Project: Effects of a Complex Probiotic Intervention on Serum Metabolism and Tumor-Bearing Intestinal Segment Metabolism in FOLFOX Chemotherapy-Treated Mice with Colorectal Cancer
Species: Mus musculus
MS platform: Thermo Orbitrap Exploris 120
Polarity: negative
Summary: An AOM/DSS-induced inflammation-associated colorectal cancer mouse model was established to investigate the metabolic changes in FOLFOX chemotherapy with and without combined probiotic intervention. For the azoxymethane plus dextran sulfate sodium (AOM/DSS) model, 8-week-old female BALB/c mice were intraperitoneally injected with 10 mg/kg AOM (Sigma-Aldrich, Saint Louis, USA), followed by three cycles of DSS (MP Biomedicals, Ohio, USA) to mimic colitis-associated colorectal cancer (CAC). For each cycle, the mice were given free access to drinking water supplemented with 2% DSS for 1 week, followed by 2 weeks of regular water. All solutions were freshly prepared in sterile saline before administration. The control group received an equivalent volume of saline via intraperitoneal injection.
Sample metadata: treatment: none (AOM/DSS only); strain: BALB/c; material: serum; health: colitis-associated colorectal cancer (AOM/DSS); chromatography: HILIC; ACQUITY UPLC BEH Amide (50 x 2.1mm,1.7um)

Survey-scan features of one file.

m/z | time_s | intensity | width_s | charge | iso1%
867.608 | 68 | 1.1e5 | 5 | - | -
229.040 | 68 | 1.1e5 | 8 | - | -
329.151 | 68 | 1.1e5 | 5 | - | -
852.492 | 68 | 1.0e5 | 4 | - | -
160.024 | 68 | 1.0e5 | 7 | - | -
337.118 | 68 | 9.8e4 | 11 | - | -
173.885 | 68 | 9.1e4 | 3 | - | -
127.897 | 68 | 8.4e4 | 6 | - | -
201.016 | 68 | 8.2e4 | 4 | - | -
866.462 | 68 | 7.7e4 | 3 | - | -
870.555 | 68 | 7.1e4 | 3 | - | -
217.018 | 68 | 6.9e4 | 4 | - | -
206.020 | 68 | 6.0e4 | 8 | - | -
110.898 | 69 | 1.7e6 | 9 | - | -
427.261 | 69 | 5.3e5 | 5 | 1 | 24
405.203 | 69 | 4.9e5 | 7 | 1 | 24
96.922 | 69 | 4.7e5 | 5 | - | -
816.529 | 69 | 4.6e5 | 9 | 1 | 49
136.891 | 69 | 3.5e5 | 12 | - | -
112.896 | 69 | 2.6e5 | 5 | - | -
146.866 | 69 | 2.3e5 | 9 | - | -
259.021 | 69 | 2.1e5 | 11 | - | -
144.869 | 69 | 2.0e5 | 11 | - | -
164.839 | 69 | 1.7e5 | 11 | - | -
403.188 | 69 | 1.5e5 | 5 | - | -
182.929 | 69 | 1.2e5 | 5 | - | -
391.069 | 69 | 1.2e5 | 5 | - | -
193.038 | 69 | 1.0e5 | 7 | - | -
737.534 | 69 | 8.4e4 | 5 | - | -
345.154 | 69 | 7.4e4 | 3 | - | -
528.308 | 69 | 6.3e4 | 4 | - | -
276.127 | 69 | 6.1e4 | 3 | - | -
532.285 | 69 | 5.4e4 | 3 | - | -
257.077 | 70 | 4.4e5 | 5 | - | -
253.018 | 70 | 2.2e5 | 3 | - | -
212.032 | 70 | 2.1e5 | 14 | - | -
281.014 | 70 | 1.8e5 | 7 | - | -
162.842 | 70 | 1.4e5 | 9 | - | -
811.549 | 70 | 1.1e5 | 5 | - | -
398.103 | 70 | 8.7e4 | 3 | - | -
167.834 | 70 | 7.6e4 | 4 | - | -
214.029 | 70 | 7.2e4 | 5 | - | -
261.019 | 70 | 7.2e4 | 3 | - | -
508.339 | 70 | 7.1e4 | 7 | - | -
132.900 | 70 | 6.2e4 | 3 | - | -
170.022 | 70 | 1.2e5 | 9 | - | -
837.671 | 72 | 2.0e5 | 12 | - | -
979.676 | 72 | 1.5e5 | 27 | - | -
847.347 | 72 | 1.1e5 | 3 | - | -
245.077 | 73 | 6.9e5 | 5 | - | -
308.072 | 73 | 6.8e5 | 6 | - | -
587.327 | 73 | 1.6e5 | 21 | - | -
846.015 | 73 | 1.6e5 | 5 | - | -
198.953 | 73 | 1.5e5 | 6 | - | -
210.982 | 73 | 1.5e5 | 9 | - | -
464.985 | 73 | 1.5e5 | 21 | - | -
781.671 | 73 | 1.4e5 | 24 | - | -
836.337 | 73 | 1.3e5 | 11 | - | -
799.340 | 73 | 1.2e5 | 12 | - | -
604.329 | 73 | 1.2e5 | 13 | - | -
233.024 | 73 | 1.1e5 | 9 | - | -
949.244 | 73 | 1.0e5 | 5 | - | -
952.021 | 73 | 9.5e4 | 4 | - | -
498.989 | 74 | 4.1e5 | 12 | - | -
873.338 | 74 | 3.9e5 | 29 | - | -
693.333 | 74 | 3.7e5 | 21 | - | -
872.007 | 74 | 3.4e5 | 29 | 1 | 34
730.000 | 74 | 3.3e5 | 29 | - | -
499.654 | 74 | 3.2e5 | 9 | - | -
497.658 | 74 | 3.0e5 | 7 | - | -
498.324 | 74 | 2.8e5 | 10 | - | -
641.662 | 74 | 2.7e5 | 11 | - | -
834.009 | 74 | 2.6e5 | 18 | - | -
356.981 | 74 | 2.5e5 | 11 | - | -
658.664 | 74 | 2.4e5 | 15 | - | -
977.348 | 74 | 2.4e5 | 29 | - | -
301.981 | 74 | 2.4e5 | 14 | - | -
692.668 | 74 | 2.3e5 | 18 | - | -
328.483 | 74 | 2.3e5 | 7 | - | -
871.341 | 74 | 2.3e5 | 30 | - | -
640.996 | 74 | 2.3e5 | 17 | - | -
782.338 | 74 | 2.2e5 | 16 | - | -
551.992 | 74 | 2.1e5 | 9 | - | -
800.005 | 74 | 2.1e5 | 12 | - | -
659.995 | 74 | 2.1e5 | 28 | - | -
500.320 | 74 | 2.1e5 | 6 | - | -
640.330 | 74 | 2.1e5 | 27 | - | -
409.984 | 74 | 2.0e5 | 7 | - | -
659.329 | 74 | 2.0e5 | 14 | - | -
765.336 | 74 | 2.0e5 | 5 | - | -
551.326 | 74 | 2.0e5 | 21 | - | -
624.660 | 74 | 1.9e5 | 15 | - | -
819.669 | 74 | 1.9e5 | 17 | - | -
303.978 | 74 | 1.9e5 | 11 | - | -
248.979 | 74 | 1.8e5 | 11 | - | -
605.661 | 74 | 1.7e5 | 17 | - | -
660.661 | 74 | 1.6e5 | 18 | - | -
606.992 | 74 | 1.6e5 | 15 | - | -
1026.015 | 74 | 1.5e5 | 10 | - | -
327.484 | 74 | 1.5e5 | 5 | - | -
428.318 | 74 | 1.5e5 | 8 | - | -
463.986 | 74 | 1.5e5 | 17 | - | -
515.325 | 74 | 1.5e5 | 7 | - | -
407.987 | 74 | 1.5e5 | 17 | - | -
383.483 | 74 | 1.5e5 | 8 | - | -
246.980 | 74 | 1.5e5 | 47 | - | -
331.478 | 74 | 1.5e5 | 11 | - | -
500.986 | 74 | 1.4e5 | 17 | - | -
357.980 | 74 | 1.4e5 | 13 | - | -
692.002 | 74 | 1.4e5 | 23 | - | -
804.665 | 74 | 1.4e5 | 16 | - | -
840.326 | 74 | 1.4e5 | 8 | 3 | 193
97.965 | 74 | 1.4e5 | 8 | - | -
767.999 | 74 | 1.3e5 | 3 | - | -
382.484 | 74 | 1.3e5 | 11 | - | -
848.011 | 74 | 1.3e5 | 7 | - | -
695.663 | 74 | 1.3e5 | 7 | - | -
250.975 | 74 | 1.3e5 | 11 | - | -
983.000 | 74 | 1.3e5 | 11 | - | -
426.986 | 74 | 1.2e5 | 13 | - | -
698.658 | 74 | 1.2e5 | 5 | - | -
675.666 | 74 | 1.2e5 | 27 | - | -
607.658 | 74 | 1.1e5 | 3 | - | -
694.997 | 74 | 1.1e5 | 9 | - | -
518.653 | 74 | 1.1e5 | 5 | - | -
489.489 | 74 | 1.1e5 | 13 | - | -
625.325 | 74 | 1.0e5 | 3 | - | -
836.006 | 74 | 8.4e5 | 29 | - | -
193.978 | 74 | 6.5e5 | 27 | - | -
979.344 | 74 | 4.9e5 | 29 | 1 | 42
197.972 | 74 | 4.3e5 | 15 | - | -
148.028 | 74 | 3.6e5 | 5 | - | -
329.481 | 74 | 2.9e5 | 11 | - | -
132.867 | 74 | 2.7e5 | 32 | - | -
785.666 | 74 | 2.5e5 | 29 | - | -
517.988 | 74 | 2.4e5 | 8 | - | -
330.480 | 74 | 2.4e5 | 15 | - | -
462.988 | 74 | 2.3e5 | 15 | - | -
1012.684 | 74 | 2.2e5 | 7 | - | -
354.984 | 74 | 2.2e5 | 11 | - | -
1158.018 | 74 | 2.0e5 | 27 | - | -
819.004 | 74 | 1.9e5 | 26 | - | -
606.327 | 74 | 1.9e5 | 21 | - | -
766.001 | 74 | 1.8e5 | 17 | - | -
947.750 | 74 | 1.8e5 | 23 | 2 | 80
623.328 | 74 | 1.7e5 | 21 | - | -
460.991 | 74 | 1.6e5 | 12 | - | -
553.989 | 74 | 1.6e5 | 11 | - | -
820.336 | 74 | 1.6e5 | 22 | - | -
1015.010 | 74 | 1.6e5 | 29 | - | -
427.652 | 74 | 1.5e5 | 6 | - | -
1034.010 | 74 | 1.5e5 | 7 | - | -
1019.006 | 74 | 1.5e5 | 13 | 1 | 90
604.995 | 74 | 1.5e5 | 19 | - | -
657.998 | 74 | 1.4e5 | 26 | - | -
730.666 | 74 | 1.4e5 | 19 | - | -
1018.337 | 74 | 1.3e5 | 14 | - | -
661.326 | 74 | 1.2e5 | 17 | - | -
818.338 | 74 | 1.2e5 | 15 | - | -
731.331 | 74 | 1.2e5 | 17 | - | -
942.261 | 74 | 1.2e5 | 19 | - | -
208.934 | 74 | 1.2e5 | 9 | - | -
870.009 | 74 | 1.2e5 | 10 | - | -
481.986 | 74 | 1.1e5 | 6 | - | -
873.669 | 74 | 1.0e5 | 17 | - | -
326.087 | 74 | 1.0e5 | 3 | - | -
696.328 | 74 | 1.0e5 | 7 | - | -
1030.352 | 74 | 1.0e5 | 5 | - | -
834.675 | 75 | 2.7e5 | 27 | 3 | 85
134.865 | 75 | 2.3e5 | 48 | - | -
355.983 | 75 | 2.2e5 | 8 | - | -
925.010 | 75 | 2.0e5 | 29 | - | -
643.659 | 75 | 1.5e5 | 15 | - | -
678.994 | 75 | 1.3e5 | 17 | - | -
302.065 | 75 | 1.3e5 | 3 | - | -
587.993 | 75 | 1.3e5 | 17 | - | -
550.661 | 75 | 1.3e5 | 8 | - | -
821.667 | 75 | 1.3e5 | 11 | - | -
622.663 | 75 | 1.2e5 | 12 | - | -
586.662 | 75 | 1.2e5 | 9 | - | -
821.002 | 75 | 1.2e5 | 7 | - | -
729.333 | 75 | 1.2e5 | 13 | - | -
1047.353 | 75 | 1.1e5 | 7 | - | -
947.337 | 75 | 1.1e5 | 17 | - | -
1024.018 | 75 | 1.1e5 | 15 | - | -
112.051 | 75 | 9.5e4 | 3 | - | -
927.007 | 76 | 2.6e5 | 28 | - | -
1012.759 | 76 | 2.0e5 | 28 | - | -
496.992 | 76 | 1.8e5 | 24 | - | -
839.660 | 76 | 1.3e5 | 25 | - | -
479.990 | 76 | 1.2e5 | 6 | - | -
837.259 | 76 | 1.1e5 | 8 | - | -
621.997 | 76 | 1.1e5 | 9 | - | -
136.862 | 76 | 9.9e4 | 13 | - | -
918.505 | 76 | 2.5e5 | 28 | - | -
1013.347 | 77 | 3.0e5 | 28 | - | -
889.509 | 77 | 1.6e5 | 6 | - | -
292.069 | 78 | 1.9e5 | 6 | - | -
293.054 | 78 | 1.4e5 | 4 | - | -
902.259 | 78 | 1.3e5 | 5 | - | -
931.507 | 78 | 1.2e5 | 7 | - | -
1160.513 | 78 | 1.3e5 | 7 | - | -
906.752 | 78 | 1.1e5 | 5 | - | -
1034.675 | 78 | 9.6e4 | 13 | - | -
1062.764 | 78 | 9.2e4 | 7 | - | -
514.282 | 78 | 8.4e4 | 6 | - | -
1031.681 | 79 | 2.4e5 | 29 | - | -
123.949 | 79 | 2.3e5 | 29 | - | -
928.761 | 79 | 1.4e5 | 24 | - | -
1030.348 | 79 | 9.5e4 | 3 | - | -
1033.344 | 79 | 9.2e4 | 9 | - | -
903.757 | 80 | 2.1e5 | 25 | - | -
189.066 | 80 | 1.8e5 | 3 | - | -
1146.265 | 80 | 1.4e5 | 26 | - | -
261.087 | 80 | 1.3e5 | 3 | - | -
1049.683 | 80 | 1.2e5 | 19 | - | -
1014.344 | 80 | 1.1e5 | 5 | - | -
1094.013 | 80 | 8.7e4 | 9 | - | -
117.055 | 80 | 7.8e4 | 5 | - | -
407.200 | 80 | 7.8e4 | 8 | - | -
1034.344 | 80 | 3.6e5 | 29 | - | -
677.663 | 80 | 2.0e5 | 15 | - | -
933.255 | 80 | 1.8e5 | 21 | - | -
678.328 | 80 | 1.7e5 | 19 | - | -
1017.674 | 80 | 1.5e5 | 29 | 3 | 252
213.027 | 80 | 1.3e5 | 6 | - | -
948.999 | 80 | 1.3e5 | 23 | - | -
1174.265 | 80 | 1.1e5 | 7 | - | -
1011.011 | 80 | 1.1e5 | 7 | - | -
945.506 | 81 | 8.0e5 | 28 | - | -
216.017 | 81 | 3.5e5 | 12 | - | -
1077.515 | 81 | 2.4e5 | 20 | - | -
126.987 | 81 | 2.2e5 | 19 | - | -
676.331 | 81 | 1.8e5 | 29 | - | -
215.020 | 81 | 1.7e5 | 17 | - | -
1076.016 | 81 | 1.7e5 | 26 | - | -
213.030 | 81 | 1.3e5 | 9 | - | -
889.008 | 81 | 1.1e5 | 16 | - | -
932.504 | 81 | 9.7e4 | 11 | - | -
918.752 | 81 | 8.8e4 | 10 | - | -
213.003 | 82 | 1.0e5 | 3 | - | -
839.253 | 82 | 1.0e5 | 9 | - | -
299.185 | 82 | 9.3e4 | 3 | - | -
121.944 | 82 | 9.1e4 | 8 | - | -
942.760 | 82 | 1.8e5 | 23 | - | -
1025.014 | 82 | 1.5e5 | 9 | - | -
1013.758 | 82 | 1.5e5 | 24 | - | -
1156.520 | 82 | 1.0e5 | 9 | - | -
1133.512 | 82 | 7.5e4 | 4 | - | -
890.008 | 83 | 1.7e5 | 29 | - | -
163.039 | 83 | 1.4e5 | 13 | - | -
1161.013 | 83 | 1.1e5 | 8 | - | -
1183.522 | 83 | 1.1e5 | 15 | - | -
1093.759 | 83 | 8.5e4 | 5 | - | -
125.946 | 84 | 2.2e5 | 30 | - | -
1010.263 | 84 | 1.9e5 | 28 | - | -
1037.008 | 84 | 1.8e5 | 28 | - | -
971.010 | 84 | 1.2e5 | 8 | - | -
217.029 | 84 | 8.5e4 | 5 | - | -
920.501 | 84 | 8.4e4 | 3 | - | -
945.755 | 84 | 2.9e5 | 28 | - | -
1048.684 | 84 | 2.8e5 | 29 | - | -
1092.265 | 84 | 1.5e5 | 26 | - | -
1079.262 | 84 | 1.4e5 | 13 | - | -
1118.764 | 84 | 1.1e5 | 12 | - | -
1053.343 | 85 | 4.7e5 | 29 | - | -
902.758 | 85 | 1.4e5 | 24 | - | -
170.022 | 85 | 1.3e5 | 19 | - | -
1054.675 | 86 | 2.7e5 | 29 | - | -
496.295 | 86 | 2.2e5 | 10 | - | -
1132.016 | 86 | 1.1e5 | 15 | - | -
836.749 | 86 | 1.0e5 | 11 | - | -
821.001 | 86 | 1.0e5 | 8 | - | -
944.757 | 86 | 2.8e5 | 29 | - | -
1066.262 | 86 | 1.9e5 | 23 | - | -
809.535 | 86 | 1.8e5 | 12 | 1 | 50
785.499 | 86 | 1.7e5 | 26 | - | -
1186.516 | 86 | 1.5e5 | 15 | 2 | 93
460.318 | 86 | 1.2e5 | 7 | - | -
867.609 | 86 | 1.2e5 | 14 | - | -
260.043 | 86 | 1.1e5 | 3 | - | -
313.237 | 86 | 9.3e4 | 5 | - | -
229.047 | 87 | 9.4e5 | 10 | - | -
837.565 | 87 | 4.7e5 | 13 | 1 | 58
942.012 | 87 | 3.9e5 | 28 | - | -
231.045 | 87 | 3.0e5 | 10 | - | -
917.009 | 87 | 2.9e5 | 19 | - | -
941.512 | 87 | 2.0e5 | 28 | - | -
1157.520 | 87 | 1.8e5 | 27 | - | -
729.001 | 87 | 1.8e5 | 29 | 2 | 124
1159.515 | 87 | 1.7e5 | 17 | - | -
903.259 | 87 | 1.6e5 | 18 | - | -
916.010 | 87 | 1.6e5 | 27 | - | -
906.254 | 87 | 1.5e5 | 27 | - | -
498.291 | 87 | 1.4e5 | 9 | - | -
1012.509 | 87 | 1.1e5 | 5 | - | -
427.652 | 87 | 1.0e5 | 9 | - | -
1174.765 | 87 | 9.2e4 | 6 | - | -
839.581 | 88 | 1.3e6 | 15 | 1 | 52
838.502 | 88 | 4.3e5 | 29 | - | -
932.256 | 88 | 2.4e5 | 29 | - | -
783.503 | 88 | 2.0e5 | 28 | - | -
1090.766 | 88 | 1.5e5 | 21 | - | -
870.010 | 88 | 8.8e4 | 9 | - | -
1012.260 | 88 | 2.5e5 | 27 | - | -
904.257 | 88 | 2.1e5 | 24 | 2 | 95
891.006 | 88 | 1.7e5 | 27 | - | -
1009.265 | 88 | 1.4e5 | 23 | 2 | 119
588.658 | 88 | 1.3e5 | 9 | - | -
728.002 | 88 | 1.2e5 | 4 | - | -
108.919 | 88 | 1.2e5 | 27 | - | -
1172.019 | 88 | 9.9e4 | 13 | 1 | 103
961.678 | 88 | 7.8e4 | 6 | - | -
943.010 | 89 | 6.3e5 | 28 | - | -
978.678 | 89 | 4.6e5 | 30 | - | -
1049.349 | 89 | 4.1e5 | 30 | - | -
1053.010 | 89 | 4.1e5 | 29 | - | -
836.505 | 89 | 3.3e5 | 28 | - | -
917.507 | 89 | 2.8e5 | 26 | - | -
1031.016 | 89 | 2.4e5 | 29 | - | -
1171.269 | 89 | 2.2e5 | 26 | 1 | 85
915.512 | 89 | 1.6e5 | 24 | - | -
1145.267 | 89 | 1.6e5 | 26 | - | -
1169.771 | 89 | 1.3e5 | 23 | - | -
889.508 | 89 | 1.3e5 | 7 | - | -
1077.764 | 89 | 1.3e5 | 19 | 2 | 115
899.555 | 89 | 9.6e4 | 9 | - | -
843.598 | 90 | 1.2e6 | 12 | - | -
300.038 | 90 | 8.9e5 | 17 | - | -
1033.678 | 90 | 3.5e5 | 28 | - | -
1105.015 | 90 | 3.2e5 | 28 | 2 | 77
930.260 | 90 | 2.7e5 | 28 | - | -
1078.014 | 90 | 2.7e5 | 28 | 2 | 115
932.755 | 90 | 2.4e5 | 28 | - | -
1172.765 | 90 | 2.4e5 | 19 | 1 | 56
929.005 | 90 | 2.0e5 | 29 | - | -
1157.019 | 90 | 1.9e5 | 25 | - | -
1160.015 | 90 | 1.9e5 | 27 | - | -
1050.515 | 90 | 1.8e5 | 26 | 1 | 106
1146.765 | 90 | 1.8e5 | 24 | - | -
1063.764 | 90 | 1.5e5 | 29 | - | -
1131.021 | 90 | 1.3e5 | 4 | - | -
1143.270 | 90 | 1.2e5 | 7 | 2 | 147
869.621 | 90 | 1.2e5 | 10 | - | -
868.614 | 90 | 1.2e5 | 9 | - | -
782.005 | 90 | 1.1e5 | 19 | 2 | 116
1025.510 | 90 | 1.1e5 | 10 | 1 | 103
1132.513 | 90 | 1.0e5 | 13 | - | -
409.984 | 90 | 1.0e5 | 12 | - | -
1049.514 | 90 | 1.0e5 | 11 | - | -
909.337 | 90 | 9.9e4 | 7 | - | -
158.033 | 90 | 1.4e6 | 5 | - | -
140.010 | 90 | 9.4e5 | 5 | - | -
944.258 | 90 | 3.4e5 | 28 | - | -
919.006 | 90 | 2.8e5 | 21 | - | -
1010.760 | 90 | 2.6e5 | 23 | 2 | 127
931.006 | 90 | 2.6e5 | 9 | - | -
220.031 | 90 | 1.9e5 | 6 | - | -
351.056 | 90 | 1.8e5 | 3 | - | -
841.996 | 90 | 1.6e5 | 24 | - | -
976.682 | 90 | 1.6e5 | 21 | - | -
861.658 | 90 | 1.5e5 | 10 | - | -
1184.020 | 90 | 1.5e5 | 17 | 2 | 99
1107.511 | 90 | 1.4e5 | 10 | 2 | 89
767.998 | 90 | 1.4e5 | 17 | - | -
1007.685 | 90 | 1.3e5 | 3 | - | -
1093.758 | 90 | 1.2e5 | 5 | - | -
931.509 | 90 | 1.0e5 | 4 | - | -
842.600 | 91 | 1.3e6 | 11 | - | -
1016.677 | 91 | 5.3e5 | 29 | - | -
1005.685 | 91 | 2.9e5 | 5 | - | -
797.649 | 91 | 2.5e5 | 15 | - | -
731.498 | 91 | 2.3e5 | 28 | 1 | 55
943.260 | 91 | 2.2e5 | 28 | - | -
1012.014 | 91 | 2.0e5 | 28 | - | -
876.667 | 91 | 1.7e5 | 18 | - | -
837.258 | 91 | 1.5e5 | 17 | - | -
470.279 | 91 | 1.5e5 | 7 | - | -
838.746 | 91 | 1.3e5 | 26 | - | -
1081.508 | 91 | 1.2e5 | 17 | - | -
311.221 | 92 | 1.3e6 | 9 | 1 | 22
844.602 | 92 | 4.8e5 | 13 | - | -
944.675 | 92 | 2.3e5 | 29 | - | -
905.754 | 92 | 1.8e5 | 23 | - | -
1158.517 | 92 | 1.8e5 | 28 | 1 | 113
852.652 | 92 | 1.5e5 | 11 | - | -
363.208 | 92 | 1.2e5 | 10 | - | -
827.583 | 92 | 1.1e5 | 6 | - | -
963.007 | 92 | 1.1e5 | 5 | - | -
587.993 | 92 | 1.1e5 | 9 | - | -
164.057 | 92 | 9.8e4 | 3 | - | -
945.257 | 92 | 3.1e5 | 28 | - | -
1032.347 | 92 | 2.9e5 | 29 | - | -
918.007 | 92 | 2.9e5 | 23 | - | -
1064.265 | 92 | 2.2e5 | 27 | 1 | 79
871.686 | 92 | 2.1e5 | 9 | - | -
933.753 | 92 | 1.9e5 | 17 | - | -
1091.764 | 92 | 1.6e5 | 25 | - | -
1186.018 | 92 | 1.5e5 | 20 | - | -
1147.263 | 92 | 1.2e5 | 7 | - | -
